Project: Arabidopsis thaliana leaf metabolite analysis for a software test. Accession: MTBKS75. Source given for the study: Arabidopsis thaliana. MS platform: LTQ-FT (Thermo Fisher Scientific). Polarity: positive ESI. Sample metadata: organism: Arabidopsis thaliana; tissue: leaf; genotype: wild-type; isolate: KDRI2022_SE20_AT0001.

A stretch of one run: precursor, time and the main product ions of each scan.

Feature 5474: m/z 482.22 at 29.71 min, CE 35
334.92:100 317.12:19 316.46:10 231.11:9 213.05:6 446.94:6

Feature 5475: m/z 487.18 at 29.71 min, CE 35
443.11:100 399.20:36 401.10:7

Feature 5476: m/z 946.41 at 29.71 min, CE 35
927.51:100 928.38:71 784.43:19 713.19:16 635.57:16 714.30:11 617.12:10 499.40:9 747.17:9 859.37:8 608.18:8 821.54:8 816.51:7 639.37:6 786.19:6 737.17:6 746.23:6 575.60:6 914.12:5 838.91:5 814.87:5 788.23:5 597.13:5 783.07:5 616.37:5 363.06:5 505.01:4 900.40:4 636.37:4 769.61:4 357.40:4 640.21:4 332.12:4 498.29:4

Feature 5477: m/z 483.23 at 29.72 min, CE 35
336.04:100 334.94:91 316.92:30 317.90:25 230.87:13 448.16:13 232.03:6 447.27:6 212.95:6 214.03:5

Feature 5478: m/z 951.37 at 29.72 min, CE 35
486.94:100 357.16:91 821.11:74 907.18:64 443.19:62 458.96:59 865.28:49 864.48:33 933.44:30 610.34:29 818.48:27 587.67:27 777.05:27 789.59:27 733.04:26 672.84:25 691.26:23 629.09:23 559.25:21 889.24:20 932.57:19 734.78:19 374.52:18 695.48:17 417.31:17 431.23:16 631.14:15 401.04:15 723.75:15 863.14:15 543.26:14 687.43:14 716.94:14 712.93:14 628.32:13 775.00:13

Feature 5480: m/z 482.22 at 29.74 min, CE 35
334.89:100 316.94:24 230.95:12 446.93:7 213.02:5 316.23:4

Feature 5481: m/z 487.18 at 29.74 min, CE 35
443.14:100 399.16:37 401.29:6

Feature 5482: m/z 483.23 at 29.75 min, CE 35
334.94:100 336.00:56 316.85:24 317.99:14 230.97:10 212.91:7 448.09:7 446.88:5

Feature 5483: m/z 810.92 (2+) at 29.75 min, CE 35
736.54:100 679.97:57 788.07:18 1164.53:17 722.60:15 665.81:11 1165.47:10 1065.46:8 793.28:8 1221.52:7 737.39:7 727.58:6 666.50:6 1066.52:5 1222.63:4 801.65:4

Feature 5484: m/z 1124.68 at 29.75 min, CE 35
1066.65:100 1065.76:31 1106.67:24 1105.93:7 995.63:6

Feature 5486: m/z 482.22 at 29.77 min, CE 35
334.94:100 316.98:22 230.98:10 447.00:6 316.30:5 213.00:4

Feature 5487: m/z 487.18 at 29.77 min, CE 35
443.15:100 399.15:36 401.14:8

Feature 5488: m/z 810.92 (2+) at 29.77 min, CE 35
736.53:100 679.93:51 1164.53:18 722.57:13 665.98:12 788.50:10 737.43:10 1165.46:9 1065.43:9 787.78:8 680.95:7 793.04:7 1222.63:6 1221.48:5

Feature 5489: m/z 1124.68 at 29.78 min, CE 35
1066.60:100 1065.58:80 1106.58:25 1105.59:18 995.59:6 994.58:6

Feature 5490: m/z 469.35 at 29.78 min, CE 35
451.31:100 365.25:64 426.29:41 379.47:34 452.33:33 398.53:32 383.97:30 356.42:29 307.20:28 460.10:26 312.59:23 400.45:22 425.17:22 215.32:20 337.21:18 427.11:17 439.69:17 423.25:17 357.10:17 331.07:16 348.14:16 405.79:15 290.14:14 383.30:14 409.65:14 341.33:13 311.89:13 342.63:13 196.35:12 430.15:12 315.08:11 209.31:11 415.30:10 450.23:10 270.81:10 284.11:10

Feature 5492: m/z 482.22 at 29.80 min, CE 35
334.96:100 316.98:23 231.06:10 447.00:6 316.35:5 213.12:5

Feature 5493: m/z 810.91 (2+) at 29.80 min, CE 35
736.27:100 736.95:90 679.78:56 680.45:46 1164.48:33 788.04:32 722.34:19 665.81:17 666.42:15 1065.34:15 1165.52:15 1221.60:12 793.13:12 801.76:8 994.39:7 1066.52:7 1222.57:7 308.16:7 723.04:6 727.70:6 456.06:5 794.03:4 995.40:4 728.38:4

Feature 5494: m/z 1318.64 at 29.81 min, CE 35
994.37:100 1156.37:70 847.38:63 1009.34:9 815.28:8 976.48:7 919.44:5

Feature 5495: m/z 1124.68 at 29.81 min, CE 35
1066.65:100 1065.76:41 1106.66:25 1105.77:8 995.58:6

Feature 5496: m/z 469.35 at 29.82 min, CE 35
356.22:100 459.90:79 451.53:77 384.08:56 425.04:52 452.25:48 424.09:46 365.20:43 371.69:40 328.84:39 423.12:37 425.77:34 439.32:29 438.59:28 262.13:28 440.28:26 349.15:26 321.18:25 404.95:24 348.03:21 293.02:20 371.05:19 433.51:17 283.19:17 455.17:17 225.89:15 450.54:13 328.22:13 244.49:12 351.41:11 317.18:10 281.78:10 209.14:9 397.18:9 395.50:9 437.96:8

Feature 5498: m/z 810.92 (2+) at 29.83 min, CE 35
736.56:100 679.95:53 788.09:23 1164.55:15 722.55:14 1165.63:10 1065.46:8 1221.51:7 737.43:7 793.07:6 666.54:6 665.79:5 680.86:4 727.71:4 994.52:4

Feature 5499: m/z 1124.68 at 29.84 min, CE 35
1066.61:100 1065.62:87 1106.62:25 1105.64:20 994.58:7 995.62:7 1038.58:4

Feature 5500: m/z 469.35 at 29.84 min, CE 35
436.28:100 459.78:96 452.11:82 423.02:64 349.21:64 461.19:58 405.14:55 431.00:54 422.19:54 420.01:51 356.35:44 426.23:38 425.03:37 451.02:37 403.29:37 469.05:36 381.81:33 393.25:31 366.15:31 453.82:30 371.49:29 365.14:29 427.44:27 400.92:26 410.93:24 245.09:24 447.29:22 173.39:21 408.28:21 388.06:20 441.03:20 410.16:20 284.15:19 309.59:19 452.90:18 283.05:17

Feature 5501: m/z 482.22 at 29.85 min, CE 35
334.94:100 317.06:21 231.01:10 213.06:7 447.02:7

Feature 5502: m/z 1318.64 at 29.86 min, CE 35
994.45:100 1156.40:80 847.45:48 1009.47:13 815.56:8 797.62:4 976.38:4

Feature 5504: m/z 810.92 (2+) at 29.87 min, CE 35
736.54:100 680.02:63 666.03:19 1164.47:18 788.00:18 722.60:15 793.59:11 737.38:10 1221.60:9 1165.38:9 1065.34:8 1222.61:5 728.05:4

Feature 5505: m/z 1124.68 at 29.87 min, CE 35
1066.60:100 1065.70:73 1106.59:29 1105.59:14 995.62:8 994.55:5

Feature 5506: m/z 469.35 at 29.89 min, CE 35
451.18:100 423.03:89 452.33:89 356.23:72 381.73:71 393.07:66 365.73:65 425.06:62 420.53:60 384.67:43 361.13:43 353.52:39 459.90:38 263.59:34 406.08:33 242.23:33 401.04:31 458.00:29 423.93:29 415.36:28 322.93:25 348.21:25 439.35:24 433.09:21 388.31:17 454.00:17 257.04:17 186.27:16 268.20:16 436.66:15 346.88:15 273.22:15 279.11:15 349.47:15 355.36:15 345.07:15

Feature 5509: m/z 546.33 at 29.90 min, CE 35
534.80:100 529.30:69 484.25:57 501.34:44 474.71:43 499.43:41 460.27:38 488.04:37 472.38:36 502.56:33 420.93:33 376.80:30 465.24:26 348.60:26 505.76:25 362.97:21 245.77:20 335.25:19 349.36:19 528.13:19 517.85:17 402.38:16 455.72:16 342.24:15 191.18:15 461.22:14 497.74:13 519.31:13 359.43:12 399.51:10 504.43:9 259.22:9 489.39:9 351.02:8 382.51:7 509.96:7

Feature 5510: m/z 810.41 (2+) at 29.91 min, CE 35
736.51:100 679.80:37 788.03:22 680.43:21 1164.54:19 722.52:15 666.00:15 737.38:11 1065.40:9 1165.61:8 793.14:6 1221.52:6 793.80:5 1222.57:4

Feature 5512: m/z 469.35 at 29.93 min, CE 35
451.03:100 371.22:95 284.18:84 415.65:66 356.51:45 339.08:44 365.34:35 419.60:34 459.67:32 294.93:30 333.61:30 405.77:26 422.13:26 383.42:25 320.37:24 424.00:23 196.17:20 452.23:18 251.94:18 292.21:18 455.33:17 260.23:15 289.32:14 425.09:14 380.01:14 453.84:14 275.00:13 437.31:13 434.34:13 436.20:12 314.27:12 323.30:12 440.20:11 397.77:11 349.28:10 321.47:10

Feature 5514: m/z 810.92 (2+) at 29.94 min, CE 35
736.51:100 679.82:33 680.44:25 1164.46:17 666.04:16 722.64:12 737.37:11 1165.47:11 787.84:11 793.16:10 1065.55:9 788.53:8 1221.39:5 1066.54:4 727.63:4 1222.47:4

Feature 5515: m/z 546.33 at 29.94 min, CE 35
502.46:100 349.39:91 503.40:85 524.81:78 416.32:76 474.51:76 451.06:71 429.69:61 528.16:55 533.88:54 469.48:52 405.41:50 461.31:43 531.15:42 500.24:41 497.91:38 374.26:35 537.17:34 449.00:33 478.68:32 171.20:30 347.20:29 452.20:29 495.66:29 215.70:29 511.14:29 458.17:28 421.11:28 383.34:28 336.22:26 247.26:26 516.99:24 473.13:23 317.27:21 402.22:20 440.28:20

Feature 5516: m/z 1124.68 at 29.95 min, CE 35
1066.60:100 1106.61:25 1065.70:18 995.54:8 1105.77:5

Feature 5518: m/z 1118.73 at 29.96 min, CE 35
956.38:100 809.31:35 938.31:23 955.50:22 808.66:21 989.51:20 920.22:16 971.37:14 791.38:13 881.54:11 1100.34:10 827.31:8 954.51:8 789.87:7 776.35:6 807.40:6 970.50:5 811.49:5 714.11:5 1042.42:4 880.27:4

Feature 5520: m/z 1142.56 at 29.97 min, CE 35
980.35:100 833.35:69 962.31:16 944.32:11 815.51:10 995.36:9 905.58:6 851.40:5

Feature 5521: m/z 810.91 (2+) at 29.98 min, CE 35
736.50:100 679.99:53 1164.55:17 788.06:17 666.04:15 722.49:13 737.33:8 793.59:8 1165.49:8 727.63:7 1065.46:6 1221.49:6

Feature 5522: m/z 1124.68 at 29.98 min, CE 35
1066.64:100 1065.81:34 1106.65:25 995.58:8 1105.81:7 1038.58:4

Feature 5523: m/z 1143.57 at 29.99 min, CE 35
980.34:100 981.32:91 834.42:63 833.36:62 962.35:13 816.34:11 963.47:11 944.30:11 815.37:10 995.32:10 996.37:10 945.31:10 906.56:7 851.24:5 905.42:5

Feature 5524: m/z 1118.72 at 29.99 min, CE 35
956.45:100 809.33:42 808.42:22 955.44:22 938.33:20 989.51:12 971.32:10 827.27:9 791.39:9 954.30:7 881.49:7 1043.48:6 807.28:6 1100.55:6 790.41:5 1082.44:4 920.32:4
